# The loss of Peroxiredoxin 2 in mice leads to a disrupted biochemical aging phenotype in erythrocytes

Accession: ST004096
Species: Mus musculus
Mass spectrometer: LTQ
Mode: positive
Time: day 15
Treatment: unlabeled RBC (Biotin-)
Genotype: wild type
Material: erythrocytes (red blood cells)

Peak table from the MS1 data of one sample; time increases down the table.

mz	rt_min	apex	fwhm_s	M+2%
438.8	6.48	6.5e3	5	-
606.9	6.49	1.7e4	5	-
137.1	6.50	3.0e4	29	-
143.2	6.50	2.4e4	36	-
364.2	6.50	6.5e3	2	-
148.1	6.51	4.2e4	24	-
377.3	6.51	7.3e3	2	-
496.8	6.51	6.9e3	9	-
132.2	6.51	1.4e4	32	-
339.5	6.51	6.9e3	2	-
540.1	6.51	6.3e3	3	-
363.4	6.52	8.7e3	4	-
336.0	6.55	1.1e4	6	-
411.4	6.56	3.3e4	6	-
353.1	6.56	7.0e3	10	-
368.7	6.57	1.2e4	7	-
115.2	6.58	1.9e4	29	-
426.0	6.58	1.4e4	5	-
412.2	6.59	7.9e3	6	-
126.2	6.60	1.4e4	20	-
315.2	6.60	7.6e3	5	-
259.2	6.61	1.1e4	4	-
117.1	6.63	1.5e4	31	-
123.1	6.63	4.9e4	15	-
131.1	6.63	2.0e4	27	-
120.2	6.64	1.1e4	25	-
298.2	6.67	7.4e3	3	-
113.2	6.68	1.0e4	40	-
410.6	6.69	1.3e4	6	-
411.3	6.72	1.2e4	3	-
336.1	6.73	8.0e3	6	-
410.8	6.77	9.3e3	3	-
411.5	6.80	1.4e4	5	-
411.1	6.89	1.2e4	8	-
411.1	7.02	8.0e3	4	-
336.3	7.08	1.2e4	6	-
411.5	7.08	1.0e4	15	-
411.1	7.14	6.9e3	17	-
394.4	7.28	3.1e4	4	-
336.3	7.35	6.9e3	4	-
